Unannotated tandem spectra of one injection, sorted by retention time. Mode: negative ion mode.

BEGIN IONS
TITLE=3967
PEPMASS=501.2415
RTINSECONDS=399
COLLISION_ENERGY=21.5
68.9941 14
112.9842 100
131.0603 7
163.0323 25
337.0592 8
483.3480 9
END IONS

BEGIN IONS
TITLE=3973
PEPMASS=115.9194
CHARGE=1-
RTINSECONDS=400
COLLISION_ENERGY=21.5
70.3999 1
70.4042 1
99.9243 10
115.9194 100
END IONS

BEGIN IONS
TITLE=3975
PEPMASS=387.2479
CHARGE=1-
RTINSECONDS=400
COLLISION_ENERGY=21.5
147.0553 5
159.0557 1
162.0243 4
163.0325 36
325.2652 1
359.2530 21
387.2477 100
END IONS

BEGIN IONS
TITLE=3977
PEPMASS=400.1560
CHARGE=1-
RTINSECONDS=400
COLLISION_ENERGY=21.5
70.8799 3
99.9243 64
100.9321 18
115.9194 38
116.9269 3
144.9223 44
355.1583 100
END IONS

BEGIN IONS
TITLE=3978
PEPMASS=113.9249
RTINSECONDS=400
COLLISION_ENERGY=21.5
68.9942 19
69.9976 18
97.9299 10
113.9249 100
END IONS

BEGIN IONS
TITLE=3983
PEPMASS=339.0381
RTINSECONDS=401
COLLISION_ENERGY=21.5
104.0839 2
144.0970 2
163.0332 3
163.1122 9
176.0041 33
177.0120 16
210.7759 2
247.8170 4
248.8251 14
321.2089 6
339.0381 100
END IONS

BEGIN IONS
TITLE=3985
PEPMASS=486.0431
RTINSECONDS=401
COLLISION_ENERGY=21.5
100.9321 13
111.0803 85
115.9193 28
116.9194 12
158.9746 56
159.9751 31
163.0328 14
173.0810 37
229.1078 79
247.1189 74
248.1219 9
255.2329 100
255.2587 10
256.2365 18
END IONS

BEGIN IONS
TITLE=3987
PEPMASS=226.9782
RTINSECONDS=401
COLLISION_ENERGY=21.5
68.9943 11
75.0755 5
112.9842 100
115.9195 7
158.9750 7
209.1184 8
211.8233 5
END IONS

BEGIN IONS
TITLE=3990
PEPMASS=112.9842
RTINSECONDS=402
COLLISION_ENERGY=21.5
68.9943 100
71.0512 1
112.9843 10
END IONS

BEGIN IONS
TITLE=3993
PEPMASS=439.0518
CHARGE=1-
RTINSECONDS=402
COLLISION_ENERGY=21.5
52.9632 1
54.0020 1
68.9941 6
70.9689 1
85.0712 1
112.9842 69
162.0249 3
163.0329 4
325.0589 100
363.7433 1
435.0248 1
END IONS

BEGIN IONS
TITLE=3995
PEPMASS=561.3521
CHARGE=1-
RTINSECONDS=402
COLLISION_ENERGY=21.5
158.9743 1
163.0326 100
561.3514 7
END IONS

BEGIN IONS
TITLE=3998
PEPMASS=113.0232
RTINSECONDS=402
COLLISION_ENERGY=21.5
68.9942 100
END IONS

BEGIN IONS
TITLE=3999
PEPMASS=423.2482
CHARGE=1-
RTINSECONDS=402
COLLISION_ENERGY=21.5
57.0649 1
77.8893 1
126.0785 1
140.9279 1
163.0331 2
241.0435 1
332.0865 2
387.2498 2
423.2477 100
END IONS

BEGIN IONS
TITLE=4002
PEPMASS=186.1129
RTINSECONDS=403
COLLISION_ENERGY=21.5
50.0580 4
91.8829 6
99.9243 5
112.9668 4
125.0958 57
135.9847 4
142.8970 11
158.8923 14
186.1126 100
END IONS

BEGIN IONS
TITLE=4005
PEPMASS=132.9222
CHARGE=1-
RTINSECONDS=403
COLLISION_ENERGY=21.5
100.9321 11
115.9194 100
116.9196 4
132.9223 20
END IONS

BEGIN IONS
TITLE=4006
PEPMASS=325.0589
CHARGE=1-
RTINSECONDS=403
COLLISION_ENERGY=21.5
161.0169 1
162.0247 30
163.0325 15
325.0588 100
END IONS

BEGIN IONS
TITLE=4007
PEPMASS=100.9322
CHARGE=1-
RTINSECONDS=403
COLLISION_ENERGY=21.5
99.9244 24
100.8987 1
100.9246 18
100.9321 100
END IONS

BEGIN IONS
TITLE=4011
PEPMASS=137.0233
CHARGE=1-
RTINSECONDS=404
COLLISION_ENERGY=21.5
83.0491 5
87.0416 8
93.0331 100
137.0233 83
END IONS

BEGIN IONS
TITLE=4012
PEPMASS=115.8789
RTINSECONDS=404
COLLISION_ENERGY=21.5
69.9883 22
99.9244 100
115.8793 5
END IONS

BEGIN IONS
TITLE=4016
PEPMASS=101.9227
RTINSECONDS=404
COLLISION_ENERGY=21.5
99.9244 100
101.9227 76
END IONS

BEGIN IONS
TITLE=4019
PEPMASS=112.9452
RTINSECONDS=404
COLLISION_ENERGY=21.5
68.9943 100
END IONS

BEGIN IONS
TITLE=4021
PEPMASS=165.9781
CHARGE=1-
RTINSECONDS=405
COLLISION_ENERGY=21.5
57.9744 1
134.0057 1
165.9781 100
END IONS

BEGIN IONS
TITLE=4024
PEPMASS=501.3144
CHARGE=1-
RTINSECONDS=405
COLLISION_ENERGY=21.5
68.9940 1
112.9842 9
131.0600 1
163.0325 2
337.0581 1
483.3478 1
501.3134 100
END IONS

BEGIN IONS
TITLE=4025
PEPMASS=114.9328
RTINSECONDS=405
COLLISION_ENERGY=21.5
68.9943 10
71.0486 1
97.9299 10
99.9244 97
114.9328 100
END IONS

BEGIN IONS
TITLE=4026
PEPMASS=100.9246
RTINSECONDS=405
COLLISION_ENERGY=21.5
70.9497 6
100.9246 100
END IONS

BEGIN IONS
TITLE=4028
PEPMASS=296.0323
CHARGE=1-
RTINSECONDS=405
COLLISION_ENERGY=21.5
77.0093 1
108.1399 1
245.8498 1
264.0600 1
277.2182 1
296.0323 100
END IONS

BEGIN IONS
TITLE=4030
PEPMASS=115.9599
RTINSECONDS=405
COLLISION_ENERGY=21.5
69.0081 31
69.0124 15
99.9244 100
END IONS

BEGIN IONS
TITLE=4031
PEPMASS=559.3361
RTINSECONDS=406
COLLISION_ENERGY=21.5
163.0326 100
181.9597 1
349.8593 1
358.4199 1
477.2185 1
559.3362 4
END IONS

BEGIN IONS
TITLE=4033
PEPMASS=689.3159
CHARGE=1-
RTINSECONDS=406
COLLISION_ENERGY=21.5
59.0623 2
100.9321 21
106.0415 2
115.9195 40
158.9744 100
163.0331 11
179.1878 2
611.3796 2
669.6009 2
END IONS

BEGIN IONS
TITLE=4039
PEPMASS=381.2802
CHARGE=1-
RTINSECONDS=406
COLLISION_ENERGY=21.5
163.0326 2
217.0451 1
339.0743 4
381.2801 100
END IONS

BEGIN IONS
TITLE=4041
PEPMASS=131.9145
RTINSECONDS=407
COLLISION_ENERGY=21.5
70.9633 1
99.9243 5
100.9322 6
115.9194 100
END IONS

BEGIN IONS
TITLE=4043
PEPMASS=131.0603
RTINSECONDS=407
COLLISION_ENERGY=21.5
85.0647 2
87.0437 8
98.9377 5
99.9245 18
113.9249 88
114.9323 2
131.0603 100
END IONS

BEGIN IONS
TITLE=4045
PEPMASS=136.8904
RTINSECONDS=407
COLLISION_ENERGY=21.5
53.4117 2
54.5221 2
56.6289 2
69.6032 24
92.7612 2
93.0331 33
97.2643 2
136.8906 100
END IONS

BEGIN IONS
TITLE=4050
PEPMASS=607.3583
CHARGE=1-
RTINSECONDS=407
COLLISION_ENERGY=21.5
158.9746 23
162.0209 11
163.0325 100
259.9511 11
497.7368 10
540.8140 13
551.8289 11
561.3498 34
END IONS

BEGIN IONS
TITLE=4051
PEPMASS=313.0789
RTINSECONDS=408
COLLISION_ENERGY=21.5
55.9209 7
75.0072 48
91.0207 100
115.9192 16
144.9218 25
154.1747 7
188.9272 7
200.8601 7
234.2516 7
284.1499 8
END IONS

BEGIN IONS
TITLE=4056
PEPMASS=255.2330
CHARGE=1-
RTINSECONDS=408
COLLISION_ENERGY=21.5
196.8696 1
255.2329 100
END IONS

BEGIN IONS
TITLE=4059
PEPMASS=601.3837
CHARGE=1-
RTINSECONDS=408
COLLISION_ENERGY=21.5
68.9908 4
163.0325 100
601.3807 2
END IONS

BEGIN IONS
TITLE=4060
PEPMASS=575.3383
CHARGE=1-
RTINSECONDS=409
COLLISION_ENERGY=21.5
63.0535 2
85.0256 2
153.0912 15
163.0326 59
375.2331 81
421.4543 3
485.3426 7
494.1635 2
511.3198 4
529.2512 3
529.3323 100
END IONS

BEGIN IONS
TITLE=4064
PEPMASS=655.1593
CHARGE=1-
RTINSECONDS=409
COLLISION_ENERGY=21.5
74.9893 3
91.0206 100
158.9752 3
163.0325 15
165.0398 70
219.0601 15
223.0270 12
239.0593 17
275.1233 14
297.0477 12
313.0777 5
317.1331 33
448.4008 3
613.3441 7
END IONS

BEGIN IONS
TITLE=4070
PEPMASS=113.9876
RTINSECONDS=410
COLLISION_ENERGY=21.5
68.9943 100
69.9976 81
97.9299 60
113.9874 14
END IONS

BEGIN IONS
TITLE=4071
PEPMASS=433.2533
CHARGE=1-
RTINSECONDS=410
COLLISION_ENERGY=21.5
68.9201 27
68.9243 100
163.0324 6
345.0876 4
387.2480 94
388.9877 6
401.1233 41
END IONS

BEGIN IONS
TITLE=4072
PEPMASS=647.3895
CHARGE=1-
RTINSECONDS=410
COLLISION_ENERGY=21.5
67.0049 3
86.9319 3
112.9838 4
115.9188 4
139.8411 3
158.9746 4
163.0325 100
309.1079 7
368.9076 3
458.3178 3
519.7618 3
601.3831 13
END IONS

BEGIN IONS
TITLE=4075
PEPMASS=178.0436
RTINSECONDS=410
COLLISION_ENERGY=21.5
69.0257 23
69.0300 13
84.9891 2
116.9192 2
134.8741 6
134.9870 3
145.0397 2
146.0476 7
150.9538 2
161.8885 2
162.0247 60
163.0282 2
174.0095 2
178.0435 100
END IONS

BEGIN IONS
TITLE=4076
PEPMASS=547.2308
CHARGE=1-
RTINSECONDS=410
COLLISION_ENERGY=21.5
88.1196 2
100.9320 14
104.9503 2
115.9194 42
120.1527 3
158.9745 100
158.9957 2
159.0002 2
163.0323 4
205.8110 2
213.0598 2
285.0980 2
521.7924 2
END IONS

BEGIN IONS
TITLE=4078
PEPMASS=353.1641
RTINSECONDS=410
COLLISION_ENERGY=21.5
65.9618 1
71.0141 5
71.0182 3
114.9325 7
309.1725 1
331.2153 1
331.3991 1
341.1647 1
353.1634 100
END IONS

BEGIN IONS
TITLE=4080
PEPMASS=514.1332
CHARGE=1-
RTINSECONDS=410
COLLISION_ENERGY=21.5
99.9243 100
116.9273 10
131.9259 7
158.9737 13
163.0325 11
197.0114 7
199.8509 62
200.8581 80
258.9008 13
262.9997 7
309.3040 7
355.1582 59
393.7021 9
455.0854 9
END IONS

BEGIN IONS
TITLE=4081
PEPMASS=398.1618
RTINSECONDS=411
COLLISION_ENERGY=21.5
97.9300 59
98.9376 23
113.9247 40
142.9278 46
163.0322 42
164.0359 14
219.0965 20
268.3042 9
300.8316 9
313.3268 9
353.1638 100
END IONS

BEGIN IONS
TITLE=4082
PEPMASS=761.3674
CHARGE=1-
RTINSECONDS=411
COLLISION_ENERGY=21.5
100.9322 17
115.9193 43
116.9271 1
158.9745 100
163.0323 3
192.9727 1
554.3150 1
653.1544 1
END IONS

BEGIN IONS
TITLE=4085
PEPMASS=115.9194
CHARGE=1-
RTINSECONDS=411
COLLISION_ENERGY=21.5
70.4043 2
99.9243 12
115.9194 100
END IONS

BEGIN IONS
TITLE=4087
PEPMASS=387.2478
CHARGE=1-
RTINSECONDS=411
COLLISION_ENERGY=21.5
147.0553 5
159.0550 1
162.0243 4
163.0325 36
325.2652 1
353.2590 1
359.2529 22
387.2477 100
END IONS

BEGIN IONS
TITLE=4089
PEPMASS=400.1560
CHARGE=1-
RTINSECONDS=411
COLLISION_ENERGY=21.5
70.8786 2
99.9243 59
100.9322 18
115.9194 36
116.9272 4
144.9223 43
355.1584 100
END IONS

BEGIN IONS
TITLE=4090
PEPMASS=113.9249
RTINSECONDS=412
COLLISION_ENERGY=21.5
68.9943 19
69.9976 19
77.0271 1
97.9298 12
113.9249 100
END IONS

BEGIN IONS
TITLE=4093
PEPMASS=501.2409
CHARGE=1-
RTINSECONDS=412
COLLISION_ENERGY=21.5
59.9970 1
68.9942 13
112.9842 100
131.0599 5
163.0324 13
165.9780 2
220.1263 1
307.2272 1
325.2373 2
337.0584 3
344.9484 1
359.8311 1
466.7553 1
483.3488 9
END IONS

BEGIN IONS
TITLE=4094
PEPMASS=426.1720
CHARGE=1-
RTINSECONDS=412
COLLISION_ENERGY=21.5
55.8935 3
81.9969 2
99.9244 63
100.9321 16
115.9194 34
116.9274 4
144.9222 41
175.1850 2
199.8596 3
261.9501 6
262.9523 14
348.1787 3
381.1741 100
END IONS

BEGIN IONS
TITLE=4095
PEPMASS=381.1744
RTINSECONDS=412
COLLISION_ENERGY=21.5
99.9245 1
115.9192 1
116.9271 8
163.0325 3
319.1728 1
337.1841 1
339.0750 4
351.1610 1
363.1662 1
381.1741 100
END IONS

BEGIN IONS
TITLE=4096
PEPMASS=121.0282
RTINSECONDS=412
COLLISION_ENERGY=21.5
70.9850 15
73.1026 3
87.8993 3
121.0282 100
END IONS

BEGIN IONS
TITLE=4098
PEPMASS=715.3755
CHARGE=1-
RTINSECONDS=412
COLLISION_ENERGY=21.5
68.9942 13
112.9842 100
158.9747 1
163.0325 2
669.3964 4
END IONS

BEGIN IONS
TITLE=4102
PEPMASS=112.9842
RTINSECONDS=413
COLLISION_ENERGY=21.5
68.9943 100
71.0515 1
112.9843 10
END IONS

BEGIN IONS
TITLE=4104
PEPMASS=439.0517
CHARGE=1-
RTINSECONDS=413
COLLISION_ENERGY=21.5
59.0856 1
68.9943 6
112.9842 74
162.0251 5
163.0324 2
325.0589 100
END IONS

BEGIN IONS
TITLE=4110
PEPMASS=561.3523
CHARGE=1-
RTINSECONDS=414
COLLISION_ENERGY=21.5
70.9864 2
158.9744 1
163.0325 100
165.0289 1
561.3549 5
END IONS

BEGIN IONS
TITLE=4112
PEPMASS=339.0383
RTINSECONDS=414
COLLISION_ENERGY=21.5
52.9710 2
138.0744 2
163.0328 3
163.1003 2
163.1122 9
176.0039 32
177.0119 13
248.8254 14
265.3191 2
321.2070 4
339.0382 100
END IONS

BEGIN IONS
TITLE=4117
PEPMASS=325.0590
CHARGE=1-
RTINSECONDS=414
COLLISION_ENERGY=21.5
161.0169 1
162.0247 29
163.0325 16
293.0868 1
325.0589 100
END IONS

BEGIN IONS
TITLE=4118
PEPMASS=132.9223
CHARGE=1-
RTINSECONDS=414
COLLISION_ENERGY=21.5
100.9323 9
115.9194 100
116.9195 4
132.9223 21
END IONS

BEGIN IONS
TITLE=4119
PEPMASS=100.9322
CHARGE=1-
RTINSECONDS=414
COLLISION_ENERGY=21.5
99.9244 23
100.8990 1
100.9247 20
100.9322 100
100.9677 1
END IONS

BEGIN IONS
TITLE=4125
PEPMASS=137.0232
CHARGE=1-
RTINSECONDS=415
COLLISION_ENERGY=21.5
69.0785 6
83.0253 5
90.9546 6
93.0332 92
137.0234 100
END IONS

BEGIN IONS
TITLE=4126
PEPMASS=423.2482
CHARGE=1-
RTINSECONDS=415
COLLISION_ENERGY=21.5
69.9894 10
163.0331 1
176.9477 1
369.1237 1
379.1768 1
423.2478 100
END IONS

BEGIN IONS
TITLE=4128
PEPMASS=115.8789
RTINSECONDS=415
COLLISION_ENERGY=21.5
99.9243 100
END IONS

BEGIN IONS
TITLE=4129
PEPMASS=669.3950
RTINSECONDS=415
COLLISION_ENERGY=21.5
89.1251 2
147.0558 3
149.1456 2
158.9740 2
163.0325 27
193.8122 2
267.7485 2
287.1219 19
305.1306 3
333.1271 9
389.1546 19
407.1648 21
669.3951 100
END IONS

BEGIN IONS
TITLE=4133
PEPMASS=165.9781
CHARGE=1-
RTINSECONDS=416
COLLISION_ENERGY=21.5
57.9745 1
134.0062 1
165.9781 100
END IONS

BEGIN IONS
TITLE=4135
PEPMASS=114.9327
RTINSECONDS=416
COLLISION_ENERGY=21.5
68.9943 9
71.0487 1
97.9300 10
99.9244 88
114.9328 100
END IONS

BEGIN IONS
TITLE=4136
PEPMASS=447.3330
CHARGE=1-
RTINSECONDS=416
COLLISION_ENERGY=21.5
56.2315 21
58.8552 22
71.1587 100
101.3418 22
111.4584 21
112.9841 27
127.2206 25
131.6819 22
180.5973 22
225.0073 39
END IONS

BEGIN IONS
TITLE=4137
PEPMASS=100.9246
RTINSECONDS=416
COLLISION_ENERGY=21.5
70.9489 7
100.9247 100
END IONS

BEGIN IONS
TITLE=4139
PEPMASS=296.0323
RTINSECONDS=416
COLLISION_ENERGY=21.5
51.0694 1
65.9065 1
69.0993 4
69.1033 20
200.8579 1
264.0603 1
275.0148 1
285.7773 1
296.0323 100
END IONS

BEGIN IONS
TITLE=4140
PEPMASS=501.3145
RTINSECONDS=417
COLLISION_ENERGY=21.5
55.0790 1
68.9940 5
112.9842 36
131.0597 3
163.0327 15
325.2368 2
337.0582 3
483.3461 5
501.3110 100
END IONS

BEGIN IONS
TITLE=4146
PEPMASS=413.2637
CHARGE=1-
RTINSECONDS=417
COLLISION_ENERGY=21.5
61.9641 1
147.0548 5
153.0675 2
162.0254 3
163.0325 42
194.0151 10
270.9763 2
385.2682 21
413.2631 100
END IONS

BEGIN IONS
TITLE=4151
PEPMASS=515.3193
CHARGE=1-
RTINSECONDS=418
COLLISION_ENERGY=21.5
68.9942 9
112.9842 100
163.0326 2
315.3139 1
322.7378 1
404.3569 1
411.1999 1
491.1803 1
END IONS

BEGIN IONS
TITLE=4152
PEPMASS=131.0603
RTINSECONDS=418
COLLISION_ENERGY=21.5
58.0779 2
85.0646 3
87.0438 9
98.9378 6
99.9243 20
113.9249 80
131.0603 100
END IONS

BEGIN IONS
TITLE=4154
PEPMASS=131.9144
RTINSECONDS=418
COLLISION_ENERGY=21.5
99.9243 5
100.9322 6
115.9194 100
END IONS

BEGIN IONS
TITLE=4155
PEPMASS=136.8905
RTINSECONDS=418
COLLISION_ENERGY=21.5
70.3536 11
88.7338 2
93.0331 26
108.6975 2
111.6307 2
112.3902 2
136.8905 100
END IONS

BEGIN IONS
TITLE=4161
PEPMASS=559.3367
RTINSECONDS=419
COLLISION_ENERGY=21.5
70.8965 3
70.9006 3
83.0161 1
156.9791 1
163.0325 100
163.0526 1
319.9971 1
367.9142 1
518.6813 1
559.3367 5
END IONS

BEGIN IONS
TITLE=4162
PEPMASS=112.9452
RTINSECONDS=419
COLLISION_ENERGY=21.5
68.9943 100
END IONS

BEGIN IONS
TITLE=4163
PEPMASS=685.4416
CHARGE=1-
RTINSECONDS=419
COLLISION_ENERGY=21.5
61.9499 1
104.1179 1
115.9192 1
163.0325 100
685.4460 4
END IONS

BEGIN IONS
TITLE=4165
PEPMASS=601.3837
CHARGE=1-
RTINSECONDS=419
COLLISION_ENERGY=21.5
163.0325 100
601.3837 2
END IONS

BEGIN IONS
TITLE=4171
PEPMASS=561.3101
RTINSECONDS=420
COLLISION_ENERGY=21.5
100.9322 2
115.9192 4
158.9745 13
163.0326 100
165.0288 1
END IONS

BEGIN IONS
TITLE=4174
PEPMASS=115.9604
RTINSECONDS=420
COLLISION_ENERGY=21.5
69.5522 28
99.9244 100
END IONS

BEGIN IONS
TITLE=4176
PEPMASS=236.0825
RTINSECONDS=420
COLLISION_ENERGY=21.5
70.8954 32
70.8996 30
91.9299 24
103.9188 17
135.9924 11
141.8330 11
145.9284 11
174.0088 14
176.0247 72
178.0399 100
236.0838 21
END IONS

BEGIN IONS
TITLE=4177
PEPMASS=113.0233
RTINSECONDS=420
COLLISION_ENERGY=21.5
68.9942 100
END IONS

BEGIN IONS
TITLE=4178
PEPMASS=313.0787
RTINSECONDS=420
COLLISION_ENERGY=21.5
74.9348 6
75.0073 47
80.0172 6
88.0528 5
91.0206 100
115.9197 10
144.9221 12
END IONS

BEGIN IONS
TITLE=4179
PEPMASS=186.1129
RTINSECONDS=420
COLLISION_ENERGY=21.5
83.0494 4
85.0470 4
99.9248 5
125.0958 65
142.8969 15
154.9171 4
158.8918 21
177.1385 4
186.1126 100
END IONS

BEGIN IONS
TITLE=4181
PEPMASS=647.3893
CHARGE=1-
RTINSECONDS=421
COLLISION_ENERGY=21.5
142.8918 1
158.9740 4
163.0326 100
309.1047 2
535.9757 2
601.3848 11
END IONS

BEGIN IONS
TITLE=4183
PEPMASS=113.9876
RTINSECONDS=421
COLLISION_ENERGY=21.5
57.0354 2
68.9942 100
69.9976 69
97.9299 56
113.9877 16
END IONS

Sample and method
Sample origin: Solanum lycopersicum
Acquired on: Thermo Q Exactive Plus Orbitrap
Extract: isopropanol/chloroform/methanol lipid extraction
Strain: Moneymaker
Material: roots
Method: C30 reversed phase, negative mode
Treatment: control (no waterlogging)
Study: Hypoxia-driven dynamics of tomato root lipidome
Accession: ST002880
